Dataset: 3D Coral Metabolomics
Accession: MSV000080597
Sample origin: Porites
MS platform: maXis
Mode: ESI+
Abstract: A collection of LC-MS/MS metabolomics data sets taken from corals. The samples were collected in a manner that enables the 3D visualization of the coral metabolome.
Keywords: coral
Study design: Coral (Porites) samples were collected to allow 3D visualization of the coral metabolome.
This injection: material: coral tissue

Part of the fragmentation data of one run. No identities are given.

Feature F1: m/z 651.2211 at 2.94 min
large [above 40% of base peak]: 337.104. medium [10-40%]: 49.925 150.065 183.053 233.086 279.234 310.944 338.110 405.016 484.958 590.001. small [below 10%]: 259.051 289.924 334.124 337.165 395.188 478.919 515.972.

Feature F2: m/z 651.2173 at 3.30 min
large [above 40% of base peak]: 337.104. medium [10-40%]: 132.987 234.916 267.010 336.358 352.139 390.876 433.946 472.822 497.133 509.069 536.836 565.965. small [below 10%]: 129.105 252.092 338.143 372.094 430.479.

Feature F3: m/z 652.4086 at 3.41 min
large [above 40% of base peak]: 337.105. medium [10-40%]: 89.065 133.083 161.020 177.131 178.823 189.108 206.990 229.998 231.154 321.128 338.107 446.009 447.980 478.675 539.031. small [below 10%]: 274.096 339.102.

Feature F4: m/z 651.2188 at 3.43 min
large [above 40% of base peak]: 337.105. medium [10-40%]: 133.084 337.055 341.016 341.383 429.247 431.073. small [below 10%]: 132.053 207.895 277.046 338.108 338.242 352.904 376.992 385.129 467.138 484.005 502.007.

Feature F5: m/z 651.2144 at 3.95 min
large [above 40% of base peak]: 337.105. medium [10-40%]: 195.111 295.139 338.105 407.970 423.157. small [below 10%]: 122.073 142.068 279.975 286.122 301.211 308.129 329.078 337.160 394.844 411.979 448.872 646.804.

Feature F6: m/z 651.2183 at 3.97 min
large [above 40% of base peak]: 337.105. medium [10-40%]: 243.094 270.926 278.136 337.145 338.114 338.235 339.117 365.134 378.916 402.835 408.067 419.131 434.328 465.181 529.973 548.077 574.547.

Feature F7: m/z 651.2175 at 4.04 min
large [above 40% of base peak]: 337.106. medium [10-40%]: 89.063 104.009 154.060 320.976 336.071 338.112 363.070 365.137 376.888 428.881 486.988 599.134. small [below 10%]: 142.950 297.007 309.174 390.893 594.181.

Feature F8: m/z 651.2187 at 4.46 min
large [above 40% of base peak]: 337.102. medium [10-40%]: 98.996 209.846 220.119 220.981 298.935 337.742 338.109 339.111 363.062 393.033 463.404 472.831 532.080 569.726 608.173 649.101. small [below 10%]: 267.999.

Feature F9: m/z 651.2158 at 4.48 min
large [above 40% of base peak]: 337.106. medium [10-40%]: 135.076 191.978 204.024 281.827 338.110 338.831 456.935 571.259. small [below 10%]: 173.086 281.177 304.980 349.990 406.125 415.991 447.013 474.817 491.001.

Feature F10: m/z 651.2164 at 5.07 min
large [above 40% of base peak]: 337.106. medium [10-40%]: 49.962 215.026 216.922 268.136 303.939 318.867 323.917 338.109 373.150 402.712 404.853 457.148 478.802 506.856 511.103 540.001 613.435.

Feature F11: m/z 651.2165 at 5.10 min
large [above 40% of base peak]: 337.106. medium [10-40%]: 80.950 122.902 324.780 338.114 356.231 421.956 555.131 565.866. small [below 10%]: 150.986 256.966 278.862 301.108 305.132 319.052 330.913 339.099 507.801.

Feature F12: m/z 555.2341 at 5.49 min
large [above 40% of base peak]: 142.940. medium [10-40%]: 105.039 109.101 121.069 139.112 144.939 174.102 215.072 239.038 267.128 279.171 280.271 285.194 337.108 417.168 435.290 438.701 555.230.

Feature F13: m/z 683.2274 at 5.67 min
large [above 40% of base peak]: 213.125. medium [10-40%]: 94.856 214.131 215.014. small [below 10%]: 107.966 116.072 168.042 173.078 207.130 213.174 233.074 258.137 324.181 337.106 344.216 365.133 393.064 558.259.

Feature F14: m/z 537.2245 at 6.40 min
large [above 40% of base peak]: 142.939. medium [10-40%]: 109.103 111.053 133.101 142.974 144.940 161.952 182.105 367.146 537.222. small [below 10%]: 81.072 136.910 163.037 225.012 262.122 277.139 382.298 387.203.

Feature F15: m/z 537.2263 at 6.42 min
large [above 40% of base peak]: 142.940. medium [10-40%]: 106.998 160.947 177.071 184.079 219.088 221.040 226.176 396.877 396.932 419.229 427.260 438.305 498.961. small [below 10%]: 219.138 268.175 368.167 387.195.

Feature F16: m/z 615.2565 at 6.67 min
large [above 40% of base peak]: 337.104. medium [10-40%]: 335.125 338.109 357.149 371.164. small [below 10%]: 140.958 150.018 215.134 231.063 305.285 311.344 323.223 339.117 340.254 367.999 395.152 441.248 610.268.

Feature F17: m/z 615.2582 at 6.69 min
large [above 40% of base peak]: 337.105. medium [10-40%]: 338.111. small [below 10%]: 121.100 200.870 211.028 214.921 222.974 262.064 287.057 301.143 302.039 302.142 337.146 369.201 430.022 435.277 437.299 467.143.

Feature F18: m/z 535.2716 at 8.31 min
large [above 40% of base peak]: 535.271. medium [10-40%]: 507.273. small [below 10%]: 95.084 241.167 276.699 320.798 354.198 373.388 423.244 433.201 435.253 447.217 447.333 474.553 487.747 497.356 506.236 508.276.

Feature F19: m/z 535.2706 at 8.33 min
large [above 40% of base peak]: 535.270. medium [10-40%]: 447.217 507.278 508.279. small [below 10%]: 150.030 157.117 175.045 209.121 217.121 338.097 353.364 427.121 433.200 435.257 505.863 509.300 517.279 520.267.

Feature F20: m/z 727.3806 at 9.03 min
large [above 40% of base peak]: 337.107. medium [10-40%]: 338.107 413.268. small [below 10%]: 147.022 166.030 183.842 200.955 204.061 222.870 235.087 244.149 298.159 326.929 414.274 434.916 503.291 524.196 556.148.

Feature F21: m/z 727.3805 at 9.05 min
large [above 40% of base peak]: 337.105. medium [10-40%]: 150.930 173.130 175.029 191.073 215.119 244.848 338.105 403.119 413.258 427.203 725.532. small [below 10%]: 226.958 234.886 305.184 394.114 458.683 494.920.

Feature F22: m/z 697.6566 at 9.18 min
large [above 40% of base peak]: 360.324. medium [10-40%]: 156.955 167.038 189.814 221.081 226.948 283.917 299.124 313.012 337.215 360.144 360.387 361.328 362.329 381.777 428.835 469.237 497.107.

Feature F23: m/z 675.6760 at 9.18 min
large [above 40% of base peak]: 337.105. medium [10-40%]: 338.107 338.343. small [below 10%]: 117.089 119.089 150.145 176.066 195.128 216.243 216.925 289.105 300.897 303.302 321.318 412.851 423.194 469.293 541.183.

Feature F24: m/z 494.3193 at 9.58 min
large [above 40% of base peak]: 309.103 365.168 421.232. medium [10-40%]: 117.093 117.112 133.090 157.040 165.125 228.268 253.041 254.069 271.054 302.984 383.182 439.232 459.817 478.309 481.799.

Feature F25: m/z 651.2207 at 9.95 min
large [above 40% of base peak]: 337.107. medium [10-40%]: 133.092 184.890 242.841 243.851 252.883 260.959 261.075 269.871 278.803 297.247 302.168 337.907 419.714 471.705 477.004 587.442 649.455.

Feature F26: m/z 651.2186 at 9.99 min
large [above 40% of base peak]: 337.105. medium [10-40%]: 94.955 95.084 118.124 165.918 190.022 190.925 197.088 213.011 216.919 221.132 239.128 334.001 338.109 345.047 392.884 423.060 485.069.

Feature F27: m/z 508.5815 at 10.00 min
large [above 40% of base peak]: 508.582. medium [10-40%]: 80.950 93.073 107.969 203.890 231.009 231.205 256.308 281.094 347.792 355.175 371.159 375.057. small [below 10%]: 132.991 200.865 249.793 343.222 504.532.

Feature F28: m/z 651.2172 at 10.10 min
large [above 40% of base peak]: 337.107. medium [10-40%]: 142.096 175.111 199.178 244.031 256.817 278.063 325.185 338.109 339.109 350.124 369.316 380.807 387.215 417.046 467.310 528.414 585.477.

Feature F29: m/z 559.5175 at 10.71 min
large [above 40% of base peak]: 559.518. medium [10-40%]: 121.106 147.011 163.098 169.103 196.868 197.027 209.081 210.073 213.017 216.928 220.104 251.127 303.150 314.964 337.107 365.183 557.481.

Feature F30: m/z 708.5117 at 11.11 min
large [above 40% of base peak]: 495.267 551.332 607.388 663.457. medium [10-40%]: 211.089 216.925 253.932 290.910 393.140 496.267 525.266 550.225 552.335 576.551 608.392 609.400 664.455 665.462.
